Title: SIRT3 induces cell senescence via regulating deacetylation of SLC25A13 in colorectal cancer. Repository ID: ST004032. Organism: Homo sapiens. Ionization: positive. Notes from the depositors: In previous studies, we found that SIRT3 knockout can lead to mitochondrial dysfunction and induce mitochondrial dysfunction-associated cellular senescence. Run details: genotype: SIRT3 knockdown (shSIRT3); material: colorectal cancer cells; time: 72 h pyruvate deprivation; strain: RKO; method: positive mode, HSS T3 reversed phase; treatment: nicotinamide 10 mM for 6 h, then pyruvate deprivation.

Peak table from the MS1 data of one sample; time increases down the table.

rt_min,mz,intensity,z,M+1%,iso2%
13.47,354.930,3.5e6,-,-,-
13.47,265.251,3.5e6,-,-,-
13.47,282.278,3.3e6,-,-,-
13.47,675.540,3.0e6,1,48,-
13.47,84.508,2.6e6,-,-,-
13.47,502.289,2.6e6,-,-,-
13.47,136.061,2.2e6,-,-,-
13.47,123.091,2.2e6,-,-,-
13.47,215.982,1.9e6,-,-,-
13.47,140.961,1.6e6,-,-,-
13.47,223.014,1.5e6,-,-,-
13.47,152.046,1.4e6,-,-,-
13.47,168.980,1.3e6,-,-,-
13.47,676.487,1.2e6,-,-,-
13.47,184.072,1.1e6,-,-,-
13.47,690.503,1.0e6,-,-,-
13.47,212.142,1.0e6,-,-,-
13.47,812.540,1.0e6,-,-,-
13.47,725.526,1.0e6,-,-,-
13.47,789.605,9.2e5,-,-,-
13.47,370.353,6.1e5,-,-,-
13.47,82.053,4.9e5,-,-,-
13.49,454.290,5.6e6,-,-,-
13.49,280.143,5.2e6,-,-,-
13.49,99.531,5.0e6,-,-,-
13.49,137.998,4.7e6,-,-,-
13.49,97.991,4.5e6,-,-,-
13.49,178.990,4.0e6,-,-,-
13.49,466.327,4.0e6,-,-,-
13.49,125.986,4.0e6,-,-,-
13.49,166.990,3.9e6,-,-,-
13.49,108.023,3.8e6,-,-,-
13.49,201.975,3.6e6,-,-,-
13.49,546.352,3.6e6,-,-,-
13.49,836.539,3.4e6,1,66,-
13.49,208.038,3.4e6,-,-,-
13.49,112.967,3.4e6,-,-,-
13.49,111.541,3.3e6,-,-,-
13.49,339.287,3.3e6,-,-,-
13.49,268.616,3.2e6,-,-,-
13.49,255.644,2.6e6,-,-,-
13.49,130.034,2.4e6,-,-,-
13.49,243.001,1.9e6,-,-,-
13.49,195.019,1.8e6,-,-,-
13.49,446.733,1.7e6,-,-,-
13.49,234.131,1.7e6,-,-,-
13.49,108.517,1.6e6,-,-,-
13.49,235.131,1.5e6,-,-,-
13.49,288.638,1.5e6,-,-,-
13.49,185.023,1.4e6,-,-,-
13.49,400.762,1.4e6,-,-,-
13.49,203.970,1.3e6,-,-,-
13.49,239.236,1.2e6,-,-,-
13.49,200.012,1.2e6,-,-,-
13.49,96.842,1.2e6,-,-,-
13.49,259.630,1.2e6,-,-,-
13.49,343.786,9.1e5,-,-,-
13.49,82.537,8.2e5,-,-,-
13.49,520.337,5.9e5,-,-,-
13.50,115.964,4.7e6,-,-,-
13.50,288.129,4.7e6,2,29,-
13.50,198.016,3.2e6,-,-,-
13.50,163.990,3.1e6,-,-,-
13.50,99.013,2.8e6,-,-,-
13.50,193.006,2.3e6,-,-,-
13.50,117.959,1.9e6,-,-,-
13.50,160.983,1.8e6,-,-,-
13.50,445.733,1.7e6,-,-,-
13.50,393.738,1.4e6,-,-,-
13.50,331.282,1.3e6,-,-,-
13.50,221.011,1.3e6,-,-,-
13.50,203.021,1.2e6,-,-,-
13.50,305.246,1.2e6,-,-,-
13.50,788.541,1.2e6,-,-,-
13.50,478.326,1.1e6,-,-,-
13.50,526.311,9.5e5,-,-,-
13.50,195.008,9.2e5,-,-,-
13.50,266.619,8.7e5,-,-,-
13.50,122.022,8.3e5,-,-,-
13.50,313.272,8.0e5,-,-,-
13.50,352.289,7.4e5,-,-,-
13.50,275.121,7.1e5,-,-,-
13.50,159.986,5.9e5,-,-,-
13.50,244.996,5.8e5,-,-,-
13.51,181.977,2.9e6,-,-,-
13.51,407.754,2.9e6,2,46,-
13.51,125.529,2.5e6,-,-,-
13.51,296.145,1.9e6,-,-,-
13.51,369.350,1.9e6,-,-,-
13.51,179.985,1.6e6,-,-,-
13.51,137.037,1.4e6,-,-,-
13.51,392.730,8.4e5,-,-,-
13.51,237.019,8.1e5,-,-,-
13.51,470.236,6.8e5,-,-,-
13.51,287.637,5.1e5,-,-,-
13.53,180.021,1.9e6,-,-,-
13.53,420.762,1.2e6,2,59,-
13.53,406.746,1.1e6,2,50,-
13.53,167.981,1.0e6,-,-,-
13.53,188.000,9.4e5,-,-,-
13.53,399.738,9.1e5,-,-,-
13.53,129.958,9.0e5,-,-,-
13.53,379.723,7.8e5,-,-,-
13.53,378.241,6.5e5,-,-,-
13.54,224.011,6.1e6,1,9,-
13.54,77.999,2.0e6,-,-,-
13.54,110.016,1.9e6,-,-,-
13.54,166.954,1.4e6,-,-,-
13.54,287.887,1.0e6,-,-,-
13.54,310.160,8.6e5,-,-,-
13.54,110.057,8.1e5,-,-,-
13.54,129.535,7.7e5,-,-,-
13.54,145.984,6.2e5,-,-,-
13.54,386.730,5.0e5,-,-,-
13.54,179.014,4.8e5,-,-,-
13.54,183.981,3.9e5,-,-,-
13.56,99.014,3.9e6,-,-,-
13.56,155.990,3.9e6,-,-,-
13.56,170.984,2.0e6,-,-,-
13.56,97.969,1.9e6,-,-,-
13.56,109.524,1.9e6,-,-,-
13.56,111.968,1.8e6,-,-,-
13.56,194.021,1.2e6,-,-,-
13.56,137.987,9.1e5,-,-,-
13.56,119.025,8.8e5,-,-,-
13.56,318.885,7.9e5,-,-,-
13.56,222.015,4.9e5,-,-,-
13.56,125.090,4.9e5,-,-,-
13.56,197.000,4.5e5,-,-,-
13.57,110.518,4.6e6,-,-,-
13.57,180.989,4.3e6,1,7,-
13.57,328.913,3.7e6,-,-,-
13.57,153.010,2.4e6,-,-,-
13.57,102.091,1.9e6,-,-,-
13.57,116.524,1.4e6,-,-,-
13.57,107.517,9.8e5,-,-,-
13.57,167.998,9.8e5,-,-,-
13.57,215.978,8.5e5,-,-,-
13.57,200.995,8.2e5,-,-,-
13.57,131.035,6.8e5,-,-,-
13.57,81.045,6.5e5,-,-,-
13.57,211.003,6.1e5,-,-,-
13.57,125.964,5.9e5,-,-,-
13.57,199.028,5.4e5,-,-,-
13.57,175.491,5.2e5,-,-,-
13.57,148.086,3.9e5,-,-,-
13.57,313.927,3.8e5,-,-,-
13.58,110.520,4.5e6,-,-,-
13.58,97.514,3.5e6,-,-,-
13.58,88.509,2.0e6,-,-,-
13.58,155.986,1.3e6,-,-,-
13.58,171.076,4.8e5,-,-,-
13.58,157.005,4.0e5,-,-,-
13.60,174.953,1.3e6,-,-,-
13.60,140.951,1.2e6,-,-,-
13.60,183.985,8.5e5,-,-,-
13.60,170.980,6.2e5,-,-,-
13.60,96.961,5.1e5,-,-,-
13.60,326.918,4.9e5,-,-,-
13.60,139.963,4.1e5,-,-,-
13.61,118.065,5.7e5,-,-,-
13.63,154.983,1.0e6,-,-,-
13.63,123.040,4.1e5,-,-,-
13.64,147.091,5.1e6,-,-,-
13.64,213.982,2.6e6,-,-,-
13.64,110.016,1.5e6,-,-,-
13.64,158.002,6.0e5,-,-,-
13.66,110.016,1.3e6,-,-,-
13.66,114.964,5.6e5,-,-,-
13.66,173.000,4.6e5,-,-,-
13.67,102.055,2.1e6,-,-,-
13.67,154.983,1.0e6,-,-,-
13.67,276.895,5.3e5,-,-,-
13.68,299.911,1.0e6,-,-,-
13.68,234.955,9.3e5,-,-,-
13.68,304.890,6.9e5,-,-,-
13.70,172.956,3.8e6,-,-,-
13.73,199.974,3.8e6,-,-,-
13.73,241.001,1.4e6,-,-,-
13.73,156.975,6.8e5,-,-,-
13.73,225.028,4.8e5,-,-,-
13.74,110.017,6.9e5,-,-,-
13.74,184.002,5.1e5,-,-,-
13.74,138.479,3.7e5,-,-,-
13.76,152.994,5.3e6,-,-,-
13.76,112.519,6.3e5,-,-,-
13.79,242.033,3.1e6,-,-,-
13.79,197.992,9.5e5,-,-,-
13.80,102.091,2.2e6,-,-,-
13.83,283.909,2.6e6,-,-,-
13.83,280.914,2.0e6,-,-,-
13.83,258.885,1.7e6,1,13,-
13.83,241.882,1.6e6,1,12,-
13.83,284.908,1.5e6,-,-,-
13.83,354.839,1.4e6,1,33,-
13.83,266.937,1.2e6,-,-,-
13.83,254.914,8.9e5,-,-,-
13.83,353.831,5.9e5,-,-,-
13.83,253.906,5.9e5,-,-,-
13.83,271.917,5.6e5,-,-,-
